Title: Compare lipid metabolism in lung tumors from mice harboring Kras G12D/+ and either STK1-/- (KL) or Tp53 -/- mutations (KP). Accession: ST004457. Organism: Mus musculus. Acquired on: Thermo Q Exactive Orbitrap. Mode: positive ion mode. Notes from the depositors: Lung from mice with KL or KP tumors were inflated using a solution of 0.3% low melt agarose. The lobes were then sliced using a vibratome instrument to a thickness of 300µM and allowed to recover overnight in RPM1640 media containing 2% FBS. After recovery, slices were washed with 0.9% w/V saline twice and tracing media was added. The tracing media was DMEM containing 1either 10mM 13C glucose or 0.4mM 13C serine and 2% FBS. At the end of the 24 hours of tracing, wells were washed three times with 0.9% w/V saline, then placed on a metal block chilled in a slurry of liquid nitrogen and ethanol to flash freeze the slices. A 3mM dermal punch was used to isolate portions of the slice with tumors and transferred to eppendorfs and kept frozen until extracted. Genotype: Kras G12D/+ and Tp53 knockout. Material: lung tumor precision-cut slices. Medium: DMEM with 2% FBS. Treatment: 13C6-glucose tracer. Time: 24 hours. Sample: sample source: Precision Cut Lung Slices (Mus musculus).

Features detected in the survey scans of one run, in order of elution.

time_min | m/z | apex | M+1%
6.30 | 477.338 | 8.6e5 | -
6.30 | 478.342 | 7.3e5 | -
6.30 | 476.335 | 7.3e5 | -
6.30 | 474.328 | 7.1e5 | -
6.30 | 474.309 | 6.9e5 | 20
6.30 | 281.247 | 6.7e5 | 22
6.30 | 490.290 | 6.4e5 | 24
6.30 | 475.331 | 5.7e5 | -
6.30 | 350.326 | 5.1e5 | 17
6.30 | 394.352 | 5.1e5 | 21
6.30 | 335.289 | 4.7e5 | 16
6.31 | 273.185 | 3.7e6 | 17
6.31 | 339.289 | 1.5e6 | 21
6.31 | 480.348 | 6.6e5 | -
6.31 | 483.358 | 5.3e5 | -
6.32 | 522.282 | 5.6e5 | 22
6.33 | 546.282 | 1.4e6 | 30
6.33 | 674.504 | 7.8e5 | 36
6.34 | 570.282 | 7.5e5 | 36
6.34 | 618.337 | 7.1e5 | 32
6.36 | 638.402 | 2.3e6 | 34
6.36 | 335.279 | 1.7e6 | 17
6.36 | 352.305 | 1.2e6 | 18
6.38 | 630.478 | 1.5e6 | 31
6.38 | 349.180 | 9.2e5 | 17
6.38 | 741.645 | 8.9e5 | 38
6.38 | 509.287 | 6.3e5 | 23
6.38 | 539.276 | 5.5e5 | 30
6.38 | 491.276 | 5.0e5 | 30
6.39 | 632.353 | 1.8e6 | 27
6.39 | 430.375 | 1.6e6 | 24
6.39 | 409.282 | 7.9e5 | 30
6.39 | 557.287 | 4.7e5 | 30
6.41 | 715.366 | 1.1e6 | 36
6.41 | 636.386 | 7.5e5 | 38
6.41 | 530.287 | 6.7e5 | 29
6.41 | 455.336 | 6.5e5 | 26
6.42 | 256.300 | 4.9e5 | -
6.42 | 604.384 | 7.1e5 | 39
6.43 | 586.452 | 2.3e6 | 33
6.44 | 291.253 | 2.4e6 | 17
6.44 | 299.305 | 9.3e5 | 20
6.44 | 308.279 | 7.2e5 | 17
6.45 | 624.387 | 1.3e6 | 32
6.47 | 481.352 | 2.8e6 | 30
6.47 | 474.328 | 2.1e6 | -
6.47 | 480.348 | 1.7e6 | -
6.47 | 485.365 | 5.4e5 | -
6.48 | 490.290 | 4.9e6 | 23
6.48 | 479.345 | 3.0e6 | -
6.48 | 477.338 | 2.5e6 | -
6.48 | 478.341 | 2.4e6 | -
6.48 | 476.335 | 2.2e6 | -
6.48 | 475.331 | 2.1e6 | -
6.48 | 493.300 | 1.7e6 | 31
6.48 | 483.358 | 1.7e6 | 17
6.49 | 542.426 | 3.6e6 | 26
6.49 | 313.273 | 1.6e6 | 21
6.50 | 573.303 | 2.9e6 | 25
6.50 | 595.285 | 1.8e6 | 23
6.50 | 558.302 | 1.3e6 | 24
6.50 | 355.284 | 7.3e5 | -
6.50 | 576.313 | 6.7e5 | 24
6.53 | 276.290 | 2.3e6 | 18
6.53 | 660.384 | 1.6e6 | 31
6.53 | 650.402 | 1.3e6 | 32
6.53 | 356.246 | 1.1e6 | 17
6.53 | 281.245 | 9.1e5 | -
6.55 | 298.274 | 8.0e5 | 20
6.55 | 280.263 | 6.8e5 | 19
6.55 | 383.184 | 5.2e5 | 18
6.56 | 498.400 | 3.8e6 | 28
6.56 | 356.279 | 4.8e5 | 15
6.56 | 426.261 | 4.6e5 | 24
6.58 | 498.282 | 8.0e5 | 24
6.59 | 545.334 | 5.4e5 | 26
6.60 | 542.324 | 1.3e6 | 28
6.62 | 584.473 | 5.7e5 | 31
6.63 | 303.289 | 3.5e6 | 19
6.63 | 320.316 | 2.2e6 | 20
6.63 | 485.287 | 1.7e6 | 21
6.63 | 467.277 | 1.7e6 | 22
6.63 | 405.228 | 1.2e6 | 17
6.63 | 400.272 | 1.1e6 | 16
6.63 | 491.307 | 7.4e5 | -
6.63 | 473.297 | 7.4e5 | 20
6.63 | 454.374 | 3.1e6 | 24
6.63 | 383.246 | 2.2e6 | 19
6.63 | 507.269 | 9.5e5 | 24
6.63 | 449.266 | 7.0e5 | 23
6.63 | 620.403 | 4.9e5 | 25
6.63 | 427.210 | 4.8e5 | 22
6.63 | 325.271 | 4.8e5 | 17
6.64 | 652.418 | 2.8e6 | 33
6.64 | 540.447 | 1.5e6 | 28
6.64 | 433.331 | 1.1e6 | 27
6.65 | 496.420 | 2.9e6 | 27
6.65 | 576.377 | 1.0e6 | 29
6.65 | 674.400 | 5.8e5 | 38
6.65 | 590.426 | 4.8e5 | 41
6.66 | 364.342 | 4.4e6 | 20
6.66 | 452.394 | 3.5e6 | 25
6.66 | 347.315 | 3.5e6 | 23
6.66 | 408.368 | 3.5e6 | 22
6.66 | 444.299 | 3.5e6 | 23
6.66 | 532.351 | 3.5e6 | 23
6.66 | 449.254 | 1.7e6 | 22
6.66 | 457.350 | 8.1e5 | 25
6.66 | 471.236 | 4.9e5 | 25
6.67 | 488.325 | 5.0e6 | 25
6.67 | 391.341 | 1.4e6 | 22
6.67 | 493.281 | 1.1e6 | 25
6.67 | 351.298 | 7.8e5 | 24
6.68 | 500.277 | 1.3e6 | 28
6.69 | 386.326 | 1.1e6 | -
6.69 | 582.376 | 8.0e5 | 27
6.69 | 599.319 | 6.1e5 | 29
6.69 | 584.318 | 4.6e5 | 26
6.70 | 581.308 | 1.1e6 | 27
6.70 | 487.355 | 3.1e6 | 25
6.70 | 410.347 | 2.4e6 | 21
6.70 | 482.324 | 1.1e6 | 27
6.70 | 393.321 | 4.7e5 | -
6.71 | 363.196 | 5.0e5 | 20
6.72 | 546.400 | 7.2e5 | 32
6.73 | 403.232 | 2.8e6 | 23
6.73 | 329.159 | 1.3e6 | 14
6.73 | 688.520 | 5.3e5 | 38
6.74 | 519.316 | 1.5e6 | 21
6.74 | 570.340 | 1.0e6 | 27
6.75 | 442.352 | 2.2e6 | 25
6.75 | 397.331 | 9.6e5 | 25
6.75 | 372.347 | 5.7e5 | 23
6.75 | 361.222 | 5.7e5 | -
6.76 | 524.298 | 2.7e6 | 27
6.76 | 596.392 | 2.0e6 | 30
6.76 | 272.258 | 5.3e5 | 19
6.76 | 532.280 | 4.8e5 | -
6.77 | 704.390 | 5.1e5 | 45
6.77 | 546.280 | 5.3e5 | 29
6.78 | 445.308 | 9.7e5 | 18
6.79 | 452.277 | 1.9e6 | 23
6.79 | 366.321 | 1.1e6 | 16
6.79 | 502.373 | 7.9e5 | 28
6.79 | 644.494 | 7.3e5 | 36
6.79 | 555.377 | 5.3e5 | 34
6.80 | 349.295 | 1.2e6 | 20
6.80 | 283.263 | 5.1e5 | 24
6.82 | 511.303 | 5.2e5 | 25
6.83 | 313.321 | 2.4e6 | 20
6.83 | 559.324 | 1.4e6 | 26
6.83 | 545.332 | 1.2e6 | 22
6.84 | 542.322 | 1.9e6 | 26
6.85 | 332.321 | 1.5e6 | 20
6.85 | 472.342 | 4.6e5 | 33
6.86 | 600.468 | 9.3e5 | 33
6.87 | 547.349 | 4.9e6 | 27
6.87 | 568.339 | 3.3e6 | 32
6.87 | 571.349 | 1.2e6 | 29
6.87 | 569.331 | 5.5e5 | -
6.88 | 574.339 | 4.7e6 | 29
6.88 | 592.350 | 2.4e6 | 27
6.88 | 398.326 | 2.0e6 | 23
6.88 | 614.332 | 1.5e6 | 25
6.88 | 566.321 | 1.4e6 | 33
6.88 | 454.329 | 6.8e5 | 25
6.88 | 458.347 | 6.0e5 | 26
6.89 | 485.334 | 1.2e6 | 21
6.90 | 482.324 | 4.1e6 | 29
6.90 | 509.337 | 2.9e6 | 23
6.90 | 305.268 | 1.6e6 | 17
6.90 | 486.349 | 7.3e5 | -
6.90 | 504.306 | 6.8e5 | 22
6.90 | 387.130 | 6.6e5 | 19
6.90 | 322.295 | 5.6e5 | 17
6.93 | 478.293 | 3.3e6 | 27
6.93 | 556.442 | 1.2e6 | 32
6.93 | 481.303 | 6.5e5 | -
6.93 | 500.275 | 5.0e5 | 26
6.94 | 624.423 | 6.5e5 | 31
6.94 | 642.342 | 4.7e5 | -
6.95 | 467.373 | 7.4e5 | 30
6.95 | 539.311 | 6.8e5 | -
6.96 | 517.330 | 4.2e6 | 26
6.96 | 526.292 | 3.6e6 | 31
6.96 | 524.275 | 1.8e6 | 27
6.96 | 361.273 | 5.0e5 | 23
6.97 | 348.274 | 1.7e6 | 17
6.97 | 505.302 | 1.2e6 | 22
6.97 | 467.290 | 7.6e5 | 23
6.97 | 529.302 | 7.2e5 | 24
6.97 | 410.266 | 7.2e5 | 23
6.97 | 548.274 | 5.5e5 | 30
6.97 | 445.308 | 5.6e6 | 21
6.98 | 311.294 | 2.5e6 | 23
6.99 | 326.378 | 5.4e6 | 24
6.99 | 728.447 | 4.7e5 | 37
7.00 | 512.416 | 1.7e6 | 28
7.00 | 706.465 | 1.4e6 | 40
7.01 | 332.320 | 1.6e6 | 19
7.01 | 468.313 | 1.3e6 | 27
7.01 | 261.242 | 1.1e6 | 17
7.02 | 571.349 | 5.2e6 | 27
7.02 | 504.334 | 4.2e6 | 27
7.02 | 486.323 | 3.9e6 | 26
7.02 | 545.333 | 3.0e6 | 25
7.02 | 590.321 | 1.8e6 | 35
7.02 | 526.315 | 1.5e6 | 25
7.02 | 593.331 | 6.1e5 | 35
7.02 | 579.387 | 5.0e5 | 30
7.03 | 566.321 | 4.9e6 | 32
7.04 | 582.295 | 4.7e5 | 33
7.04 | 569.332 | 2.0e6 | 24
7.04 | 558.295 | 6.2e5 | -
7.09 | 468.389 | 2.1e6 | 23
7.09 | 694.464 | 1.3e6 | 37
7.10 | 624.386 | 1.2e6 | 34
7.11 | 341.305 | 1.4e6 | 24
7.11 | 548.274 | 1.2e6 | 33
7.11 | 505.302 | 3.1e6 | 24
7.11 | 422.323 | 2.9e6 | 24
7.11 | 529.302 | 2.1e6 | 29
7.11 | 481.302 | 1.7e6 | 23
7.11 | 500.274 | 8.3e5 | 29
7.12 | 610.407 | 4.9e5 | 34
7.13 | 524.274 | 3.1e6 | 29
7.13 | 508.379 | 1.6e6 | -
7.13 | 506.372 | 1.5e6 | -
7.13 | 504.365 | 1.1e6 | -
7.14 | 509.383 | 2.2e6 | -
7.14 | 511.389 | 2.2e6 | 30
7.14 | 521.331 | 2.1e6 | 24
7.14 | 510.386 | 1.3e6 | -
7.14 | 513.396 | 1.3e6 | 19
7.14 | 505.369 | 1.1e6 | -
7.14 | 503.362 | 8.7e5 | -
7.14 | 427.305 | 5.3e5 | 31
7.15 | 507.376 | 1.7e6 | -
7.15 | 508.339 | 6.4e5 | 37
7.15 | 555.387 | 6.0e5 | 29
7.16 | 534.295 | 8.7e5 | 33
7.17 | 638.402 | 4.1e6 | 32
7.17 | 307.333 | 3.0e6 | 20
7.18 | 289.323 | 2.4e6 | 20
7.18 | 424.363 | 2.2e6 | 22
7.18 | 660.384 | 7.0e5 | 34
7.18 | 285.242 | 6.6e5 | -
7.19 | 282.279 | 3.7e6 | 19
7.19 | 652.454 | 6.9e5 | 44
7.20 | 300.289 | 4.0e6 | 18
7.20 | 546.355 | 9.6e5 | 28
7.20 | 450.357 | 9.3e5 | 26
7.20 | 699.371 | 9.1e5 | 38
7.21 | 439.341 | 6.3e5 | 31
7.21 | 438.394 | 6.0e5 | 29
7.22 | 402.357 | 6.5e5 | 27
7.23 | 457.302 | 1.3e6 | 18
7.24 | 454.292 | 4.9e6 | 22
7.24 | 568.360 | 9.7e5 | 26
7.24 | 719.533 | 9.2e5 | 39
7.24 | 582.376 | 8.5e5 | 25
7.24 | 476.274 | 7.2e5 | 22
7.24 | 676.416 | 4.8e5 | -
7.24 | 313.273 | 1.0e6 | 19
7.24 | 634.368 | 8.5e5 | 30
7.25 | 351.229 | 2.5e6 | 25
7.25 | 648.384 | 1.6e6 | 33
7.25 | 421.340 | 1.2e6 | 22
7.25 | 381.335 | 9.9e5 | 27
7.26 | 258.279 | 7.6e5 | 17
7.27 | 597.386 | 1.6e6 | 27
7.27 | 363.310 | 1.5e6 | 18
7.27 | 296.294 | 6.4e5 | 21
7.28 | 380.337 | 1.6e6 | -
7.28 | 417.336 | 1.5e6 | 27
7.29 | 623.316 | 2.4e6 | 28
7.29 | 570.355 | 1.4e6 | 37
7.29 | 573.365 | 6.5e5 | 31
7.30 | 601.334 | 5.1e6 | 31
7.30 | 586.333 | 1.8e6 | 25
7.30 | 341.304 | 1.5e6 | 21
7.30 | 604.344 | 1.0e6 | 25
7.30 | 403.320 | 5.3e5 | 29
7.31 | 608.391 | 2.8e6 | 31
7.31 | 555.387 | 1.4e6 | -
7.33 | 444.368 | 2.3e6 | 27
7.33 | 537.305 | 7.8e5 | -
7.34 | 513.396 | 5.6e6 | 15
7.34 | 508.379 | 5.6e6 | -
7.34 | 505.369 | 4.9e6 | -
7.34 | 510.386 | 4.8e6 | -
7.34 | 503.362 | 2.8e6 | -
7.34 | 610.407 | 1.5e6 | 33
7.35 | 504.365 | 3.4e6 | -
7.35 | 531.365 | 6.1e5 | -
7.36 | 506.372 | 4.9e6 | -
7.36 | 520.327 | 1.4e6 | -
7.38 | 322.274 | 8.2e5 | 19
7.38 | 478.328 | 7.3e5 | -
7.38 | 529.323 | 6.5e5 | 22
7.38 | 525.365 | 3.2e6 | 25
7.38 | 534.295 | 2.4e6 | 28
7.38 | 533.371 | 6.2e5 | 37
7.39 | 546.355 | 2.8e6 | 34
7.39 | 319.284 | 1.9e6 | 21
7.39 | 548.295 | 7.6e5 | 30
7.39 | 327.229 | 5.8e5 | 28
7.39 | 448.339 | 5.6e5 | 26
7.39 | 529.357 | 5.1e5 | -
7.39 | 570.457 | 5.0e5 | 32
7.40 | 315.174 | 3.0e6 | 26
7.40 | 549.365 | 1.2e6 | 32
7.40 | 336.310 | 7.7e5 | 15
7.40 | 624.413 | 7.6e5 | -
7.40 | 558.398 | 5.1e5 | 26
7.42 | 676.415 | 1.1e6 | 39
7.42 | 625.416 | 7.2e5 | 26
7.43 | 309.349 | 2.9e6 | 23
7.43 | 336.326 | 2.6e6 | 25
7.44 | 436.282 | 7.7e5 | 24
7.44 | 469.343 | 6.4e5 | 27
7.45 | 476.274 | 3.0e6 | 22
7.45 | 475.297 | 1.9e6 | 29
7.45 | 302.305 | 1.2e6 | 21
7.45 | 492.324 | 8.9e5 | 31
7.45 | 479.284 | 8.1e5 | 18
7.45 | 467.336 | 6.3e5 | 42
7.45 | 285.242 | 8.5e5 | 17
7.45 | 620.392 | 5.2e5 | 38
7.46 | 638.439 | 1.1e6 | 44
7.46 | 680.449 | 6.0e5 | 53
7.48 | 480.308 | 3.6e6 | 24
7.48 | 360.362 | 1.8e6 | 26
7.48 | 526.431 | 6.0e5 | 32
7.48 | 674.483 | 5.0e5 | 44
7.49 | 504.308 | 1.4e6 | 26
7.50 | 409.331 | 1.1e6 | 30
7.51 | 500.372 | 9.4e5 | 32
7.52 | 275.258 | 1.5e6 | 18
7.53 | 473.324 | 4.9e5 | 30
7.54 | 690.431 | 8.3e5 | 37
7.54 | 433.331 | 7.5e5 | 32
7.56 | 462.298 | 7.8e5 | 26
7.57 | 352.321 | 3.1e6 | 23
7.57 | 482.405 | 6.7e5 | 25
7.58 | 716.447 | 9.1e5 | 39
7.59 | 544.337 | 5.6e6 | 26
7.59 | 694.465 | 3.8e6 | 35
7.59 | 547.347 | 2.7e6 | 26
7.59 | 414.357 | 3.3e6 | 27
7.59 | 660.421 | 1.5e6 | 33
7.60 | 515.387 | 5.0e6 | 27
7.60 | 537.368 | 8.2e5 | 26
7.61 | 435.346 | 2.1e6 | 29
7.61 | 477.393 | 9.9e5 | 31
7.62 | 473.303 | 4.9e5 | 33
7.63 | 457.328 | 3.4e6 | 26
7.63 | 399.325 | 2.5e6 | 30
7.64 | 379.238 | 1.1e6 | 24
7.64 | 250.086 | 5.4e5 | 17
7.64 | 357.347 | 5.2e5 | 24
7.64 | 362.211 | 4.7e5 | 27
7.65 | 381.315 | 4.7e5 | 35
7.66 | 510.355 | 9.9e5 | -
7.67 | 483.318 | 1.6e6 | 21
7.67 | 348.289 | 1.2e6 | 23
7.67 | 438.378 | 7.0e5 | -
7.67 | 360.352 | 5.4e5 | -
7.68 | 502.290 | 2.4e6 | 25
7.68 | 688.499 | 2.0e6 | 38
7.68 | 353.245 | 7.4e5 | 27
7.68 | 720.421 | 5.3e5 | 49
7.69 | 452.373 | 4.1e6 | 30
7.69 | 693.454 | 1.6e6 | -
7.69 | 587.355 | 5.3e5 | 29
7.69 | 530.324 | 5.3e5 | 33
7.70 | 403.305 | 4.7e6 | 22
7.70 | 425.287 | 4.4e6 | 21
7.70 | 653.448 | 2.4e6 | 29
7.70 | 473.340 | 2.0e6 | 25
7.70 | 673.424 | 8.1e5 | -
7.70 | 707.456 | 6.2e5 | 34
7.70 | 658.405 | 5.1e5 | 33
7.71 | 301.211 | 1.8e6 | 17
7.71 | 566.381 | 1.1e6 | 32
7.71 | 365.277 | 5.0e5 | -
7.72 | 672.525 | 5.7e5 | 46
7.72 | 349.259 | 5.3e5 | -
7.72 | 680.413 | 4.7e5 | 42
7.72 | 672.421 | 2.1e6 | -
7.72 | 602.371 | 2.0e6 | 30
7.72 | 351.250 | 1.1e6 | 16
7.72 | 620.380 | 9.7e5 | 25
7.72 | 642.364 | 8.2e5 | 29
7.73 | 634.405 | 5.1e5 | 31
7.73 | 536.334 | 5.0e5 | 36
7.75 | 580.397 | 2.1e6 | 30
7.75 | 329.268 | 8.4e5 | 21
7.75 | 317.247 | 7.2e5 | 23
7.75 | 439.378 | 5.9e5 | -
